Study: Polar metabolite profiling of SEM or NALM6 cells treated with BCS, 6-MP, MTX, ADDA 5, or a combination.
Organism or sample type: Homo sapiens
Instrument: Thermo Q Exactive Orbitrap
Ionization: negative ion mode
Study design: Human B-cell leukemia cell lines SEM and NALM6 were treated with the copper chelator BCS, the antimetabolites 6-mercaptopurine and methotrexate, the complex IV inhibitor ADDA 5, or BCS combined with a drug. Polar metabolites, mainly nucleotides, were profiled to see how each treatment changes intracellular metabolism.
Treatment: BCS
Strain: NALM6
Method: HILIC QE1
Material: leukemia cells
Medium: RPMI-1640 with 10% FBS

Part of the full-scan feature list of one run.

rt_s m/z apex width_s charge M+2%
295 242.176 4.6e5 13 - -
295 156.001 4.3e5 11 - -
295 96.960 4.1e5 6 - -
295 460.961 4.0e5 10 - -
297 148.044 1.7e6 14 - -
297 125.047 9.6e5 16 - -
299 128.035 5.9e6 24 - -
299 154.058 1.8e6 14 - -
299 85.004 1.1e6 50 - -
302 321.002 5.5e5 26 - -
303 212.057 5.1e6 24 - -
303 135.030 2.9e6 46 - -
303 152.035 1.4e6 34 - -
303 127.004 8.7e5 32 - -
305 276.017 3.2e6 13 - -
305 203.083 1.5e6 18 - -
305 122.025 1.2e6 34 - -
305 277.009 1.2e6 13 - -
305 245.981 8.0e5 13 - -
305 214.120 5.3e5 18 - -
305 197.977 5.1e5 11 - -
305 201.088 5.0e5 22 - -
307 349.014 5.7e5 3 - -
308 245.972 5.2e6 4 - -
308 379.979 1.6e6 5 - -
308 347.043 9.2e5 4 - -
308 229.977 7.7e5 5 - -
308 398.957 5.4e5 5 - -
308 347.026 5.0e5 3 - -
308 230.982 4.7e5 3 - -
308 108.046 4.6e5 24 - -
308 114.020 4.5e5 55 - -
310 136.041 3.0e6 24 1 -
310 306.020 1.1e6 22 - -
310 227.005 8.8e5 4 - -
310 183.013 7.2e5 43 - -
310 351.980 6.9e5 11 - -
310 231.983 6.9e5 4 - -
310 257.993 5.9e5 5 - -
310 198.014 5.8e5 18 - -
310 214.010 5.1e5 34 - -
310 163.077 5.0e5 34 - -
310 172.958 4.4e5 18 - -
311 129.031 4.8e5 24 - -
313 153.031 5.3e5 50 - -
315 110.991 4.1e6 6 - -
315 394.944 2.1e6 11 - -
315 214.072 1.4e6 16 - -
315 99.009 1.4e6 6 - -
315 270.043 1.2e6 16 - -
315 365.994 1.0e6 6 - -
315 378.971 8.3e5 8 - -
315 169.008 6.2e5 45 - -
315 212.075 6.0e5 32 - -
315 90.028 5.7e5 34 - -
315 277.990 5.5e5 5 - -
315 395.008 5.1e5 6 - -
315 230.009 4.8e5 11 - -
316 273.006 4.6e5 8 - -
316 278.013 4.6e5 3 - -
316 745.983 4.3e5 18 - -
317 641.945 4.9e6 2 - -
317 245.972 4.2e6 3 - -
317 625.950 1.5e6 6 - -
317 426.955 1.5e6 3 - -
317 277.944 1.2e6 5 - -
317 410.961 1.2e6 3 - -
319 272.003 3.8e6 3 - -
321 364.990 5.8e6 21 - -
321 276.988 4.6e6 4 1 9
321 245.972 4.1e6 4 1 -
321 350.010 2.4e6 10 - -
321 217.021 2.4e6 13 - -
321 289.038 2.2e6 8 1 -
321 316.040 1.5e6 8 1 -
321 246.023 1.3e6 3 1 -
321 245.016 1.0e6 8 - -
321 305.052 1.0e6 10 1 -
321 261.010 1.0e6 5 - -
321 187.022 9.7e5 13 - -
321 474.959 9.4e5 8 1 17
321 277.944 8.4e5 4 - -
321 187.042 8.1e5 13 - -
321 284.845 7.8e5 3 - -
321 309.985 7.1e5 4 - -
321 277.961 5.3e5 5 - -
321 307.001 4.7e5 6 - -
321 153.991 4.4e5 10 - -
321 371.874 4.3e5 8 - -
321 286.843 4.0e5 9 - -
323 110.991 3.1e6 8 - -
323 726.995 2.9e6 13 1 13
323 112.954 2.0e6 8 - -
323 144.997 1.2e6 8 - -
323 641.945 9.4e5 5 - -
323 319.004 6.7e5 10 1 -
323 144.030 6.6e5 34 - -
323 141.020 5.8e5 19 - -
323 247.046 4.6e5 8 - -
323 284.975 4.5e5 5 - -
324 99.009 3.1e6 10 - -
324 83.025 8.8e5 46 - -
324 141.017 5.9e5 19 - -
324 302.985 5.9e5 6 - -
324 377.055 4.1e5 10 - -
326 142.999 6.3e6 8 - -
326 394.931 5.8e5 10 - -
326 307.004 4.9e5 8 - -
326 288.041 4.7e5 8 - -
331 229.987 1.3e6 6 1 9
331 349.014 8.6e5 5 - -
331 367.007 7.4e5 5 - -
331 121.030 4.8e5 46 - -
332 391.034 6.9e6 5 1 -
332 555.021 5.8e6 4 - -
332 537.010 3.3e6 5 - -
332 390.038 1.8e6 6 - -
332 276.988 1.5e6 6 - -
332 409.044 1.4e6 6 - -
332 351.012 1.2e6 5 - -
332 245.016 9.4e5 5 - -
332 373.023 8.0e5 5 1 -
332 380.987 7.9e5 5 - -
332 306.020 7.9e5 5 1 -
332 384.976 6.3e5 6 - -
332 275.980 5.3e5 5 - -
332 228.993 5.0e5 6 - -
332 128.035 6.7e6 29 - -
332 758.967 6.5e6 6 - -
332 85.030 4.3e6 6 - -
332 726.995 3.3e6 6 1 -
332 112.954 2.9e6 6 - -
332 383.048 1.8e6 5 - -
332 216.015 1.5e6 8 - -
332 126.986 1.1e6 6 - -
332 760.966 1.1e6 6 - -
332 302.985 1.0e6 7 - -
332 365.036 6.9e5 5 - -
332 134.047 5.7e5 45 - -
332 780.949 5.1e5 8 - -
332 100.012 4.3e5 6 - -
334 226.997 1.9e6 5 - -
335 174.017 4.4e6 6 1 -
340 347.026 5.2e6 9 1 2
340 85.030 4.3e6 13 - -
340 537.010 4.0e6 11 1 4
340 190.036 3.6e6 15 1 9
340 364.990 3.3e6 18 1 -
340 335.017 3.0e6 12 - -
340 383.048 2.8e6 6 1 -
340 272.003 2.5e6 9 1 -
340 226.997 2.4e6 9 - -
340 165.041 2.4e6 10 - -
340 409.044 2.2e6 7 1 8
340 127.004 2.1e6 16 1 -
340 390.038 2.0e6 9 - -
340 102.020 1.8e6 15 - -
340 83.014 1.8e6 19 - -
340 229.987 1.3e6 6 1 -
340 126.986 1.2e6 16 - -
340 350.976 1.2e6 12 - -
340 208.986 1.1e6 21 - -
340 71.014 1.1e6 16 - -
340 229.016 1.0e6 10 - -
340 126.020 1.0e6 18 - -
340 364.053 9.7e5 11 - -
340 365.036 8.7e5 9 1 -
340 228.994 8.6e5 8 - -
340 401.058 6.7e5 13 1 -
340 812.920 6.4e5 10 - -
340 553.005 6.2e5 11 1 -
340 608.975 6.2e5 3 - -
340 189.004 5.5e5 10 - -
340 408.048 4.8e5 12 - -
340 254.016 4.6e5 4 - -
340 390.050 4.6e5 6 - -
340 321.047 4.4e5 10 - -
340 230.009 4.0e5 6 - -
342 269.040 5.6e6 17 - -
342 726.995 4.8e6 10 1 11
342 790.939 3.5e6 11 1 27
342 217.021 2.3e6 16 - -
342 172.025 2.2e6 15 - -
342 124.988 1.8e6 10 - -
342 426.938 1.6e6 13 - -
342 260.993 1.5e6 9 - -
342 142.015 1.4e6 13 - -
342 187.022 1.2e6 14 - -
342 350.010 1.2e6 11 - -
342 316.040 1.2e6 8 - -
342 209.031 9.1e5 13 - -
342 246.024 8.4e5 6 - -
342 289.038 6.2e5 8 - -
343 154.015 5.1e6 18 1 -
343 154.999 4.3e6 14 1 -
343 116.072 4.2e6 10 - -
343 122.086 2.4e6 16 - -
343 259.978 1.6e6 10 1 15
343 192.023 1.1e6 14 1 -
343 255.233 8.8e5 15 1 -
343 350.994 8.6e5 16 - -
343 112.012 6.6e5 13 - -
343 112.004 5.0e5 16 - -
343 319.004 4.7e5 13 - -
345 641.945 8.2e5 5 - -
345 330.048 4.7e5 6 - -
347 599.020 6.4e5 5 - -
347 425.004 5.9e5 5 - -
347 320.063 5.8e5 3 - -
347 349.014 5.6e5 10 - -
347 273.977 4.3e5 10 - -
347 232.975 4.0e5 10 - -
348 307.003 1.1e6 16 - -
350 112.988 5.8e6 26 - -
350 128.035 5.1e6 6 - -
352 174.017 1.8e6 6 - -
352 245.972 1.5e6 3 - -
352 383.969 4.4e5 8 - -
356 337.042 6.0e6 4 1 3
356 110.958 3.7e6 8 - -
356 373.023 1.3e6 4 - -
356 245.016 1.2e6 5 - -
356 261.010 1.1e6 5 - -
356 167.994 9.5e5 14 - -
356 261.043 8.8e5 5 - -
356 334.047 5.3e5 5 - -
356 458.903 5.2e5 5 1 61
357 555.021 4.1e6 6 - -
357 426.938 1.8e6 5 - -
357 362.042 1.2e6 5 - -
357 345.028 6.4e5 4 - -
357 319.031 5.8e5 4 - -
358 335.063 6.6e6 6 1 2
358 365.036 6.2e6 3 1 -
358 99.009 6.1e6 6 - -
358 138.020 5.2e6 13 - -
358 247.027 4.6e6 4 - -
358 275.041 3.8e6 6 1 -
358 350.976 3.8e6 3 1 -
358 537.010 3.1e6 4 1 -
358 291.036 3.1e6 4 - -
358 110.991 3.0e6 22 - -
358 245.031 2.9e6 6 1 -
358 276.988 2.6e6 5 - -
358 335.044 2.3e6 4 - -
358 245.972 2.2e6 3 - -
358 229.987 2.1e6 3 - -
358 120.070 2.1e6 11 - -
358 465.070 1.8e6 4 - -
358 413.067 1.8e6 6 1 -
358 272.003 1.7e6 3 - -
358 142.015 1.6e6 21 - -
358 246.023 1.5e6 4 - -
358 287.041 1.5e6 6 - -
358 316.040 1.5e6 4 - -
358 432.062 1.4e6 6 - -
358 212.057 1.4e6 6 - -
358 229.016 1.2e6 6 - -
358 348.030 9.9e5 6 - -
358 234.034 7.6e5 4 - -
358 271.058 7.5e5 3 - -
358 350.010 7.3e5 6 - -
358 284.042 7.1e5 6 - -
358 349.052 6.6e5 2 - -
358 263.041 6.4e5 10 - -
358 410.961 6.3e5 3 - -
358 525.010 6.2e5 6 - -
358 303.975 6.2e5 3 - -
358 447.060 5.7e5 4 - -
358 509.015 5.7e5 4 - -
358 319.003 5.7e5 5 - -
358 273.977 5.6e5 3 - -
358 261.981 5.6e5 3 - -
358 235.046 5.5e5 6 - -
358 221.031 5.1e5 5 - -
358 232.974 5.1e5 6 - -
358 527.026 5.0e5 5 - -
358 277.944 4.9e5 3 - -
358 183.971 4.6e5 6 - -
358 261.967 4.5e5 3 - -
358 322.997 4.4e5 10 - -
358 625.949 4.3e5 3 - -
358 185.009 4.1e5 14 - -
358 412.958 4.0e5 6 - -
358 317.033 4.0e5 4 1 -
360 153.020 5.6e6 22 - -
360 120.999 2.5e6 8 - -
360 207.051 2.4e6 18 - -
360 377.054 2.3e6 4 - -
360 274.057 2.2e6 7 1 -
360 158.014 2.1e6 5 - -
360 151.051 2.1e6 19 - -
360 330.047 1.6e6 4 - -
360 139.999 1.5e6 16 - -
360 165.997 1.4e6 16 - -
360 135.057 1.3e6 21 - -
360 133.014 8.1e5 22 - -
360 376.058 7.0e5 3 - -
360 203.020 6.7e5 13 - -
360 164.059 4.4e5 6 - -
361 505.003 1.4e6 5 1 -
361 333.047 9.6e5 6 - -
361 595.097 8.6e5 6 - -
361 256.047 7.3e5 5 - -
361 380.057 5.8e5 5 - -
361 258.062 5.5e5 5 - -
361 300.073 4.6e5 5 - -
361 113.036 4.7e6 16 - -
361 165.067 4.6e6 18 - -
361 255.063 3.8e6 8 - -
361 321.002 3.5e6 5 - -
361 304.068 3.4e6 4 1 -
361 452.041 3.0e6 5 1 -
361 153.067 2.9e6 21 - -
361 146.046 2.3e6 16 - -
361 230.011 2.3e6 3 - -
361 350.994 2.2e6 10 - -
361 378.988 1.7e6 5 - -
361 431.095 1.7e6 7 - -
361 149.036 1.4e6 10 - -
361 277.057 1.3e6 5 - -
361 155.046 1.2e6 18 - -
361 121.041 1.1e6 22 - -
361 254.016 9.7e5 3 - -
361 353.009 9.1e5 5 - -
361 200.020 9.0e5 13 - -
361 201.982 8.9e5 21 - -
361 385.090 8.3e5 4 1 -
361 303.084 8.2e5 5 - -
361 187.025 8.1e5 16 - -
361 299.007 7.2e5 7 - -
361 413.084 7.1e5 3 - -
361 139.051 6.3e5 22 - -
361 290.033 6.2e5 8 - -
361 280.069 5.7e5 3 - -
361 187.098 5.6e5 14 - -
361 133.041 5.3e5 8 - -
361 313.105 5.3e5 6 - -
361 161.036 5.1e5 14 - -
361 429.080 4.9e5 3 - -
361 557.019 4.8e5 8 - -
361 157.014 4.7e5 8 - -
361 351.960 4.7e5 5 - -
361 439.046 4.6e5 4 - -
361 457.057 4.3e5 8 - -
361 359.111 4.1e5 8 - -
363 179.046 7.8e5 16 - -
364 228.013 5.8e6 6 - -
364 157.026 5.2e6 16 - -
364 333.019 5.2e6 3 1 -
364 130.015 5.1e6 5 - -
364 518.964 5.0e6 3 1 15
364 293.052 4.8e6 6 1 -
364 275.998 4.1e6 3 1 -
364 119.035 3.4e6 19 - -
364 275.022 3.3e6 4 - -
364 289.030 3.1e6 3 - -
364 117.019 2.6e6 22 - -
364 485.080 2.6e6 6 1 -
364 161.009 2.6e6 21 - -
364 228.997 2.4e6 3 - -
364 307.003 2.3e6 3 - -
364 188.025 2.2e6 13 - -
364 300.019 2.0e6 6 - -
364 247.046 2.0e6 8 - -
364 303.036 1.8e6 3 - -
364 265.057 1.7e6 6 - -
364 83.014 1.6e6 22 - -
364 291.009 1.6e6 10 - -
364 342.095 1.5e6 3 1 -
364 297.047 1.4e6 6 - -
364 273.073 1.3e6 3 - -
364 232.055 1.3e6 3 - -
364 492.069 1.3e6 3 - -
364 428.078 1.3e6 6 - -
364 302.052 1.2e6 3 - -
364 277.038 1.2e6 3 - -
364 436.046 1.2e6 3 1 -
364 361.023 1.2e6 3 - -
364 307.068 1.2e6 3 - -
364 292.068 1.1e6 3 - -
364 241.021 1.1e6 3 - -
364 489.008 1.0e6 3 - -
364 72.993 1.0e6 16 - -
364 255.233 9.6e5 6 - -
364 219.015 9.1e5 21 - -
364 275.980 8.8e5 3 - -
364 274.026 8.7e5 3 - -
364 169.062 8.6e5 19 - -
364 301.068 8.3e5 6 - -
364 273.062 8.3e5 7 - -
364 279.036 8.3e5 6 - -
364 320.044 8.2e5 3 - -
364 193.036 8.1e5 19 - -
364 593.960 7.7e5 3 - -
364 419.084 7.2e5 3 - -
364 229.083 7.1e5 4 - -
364 381.970 7.0e5 7 - -
364 130.999 6.9e5 14 - -
364 229.959 6.8e5 3 - -
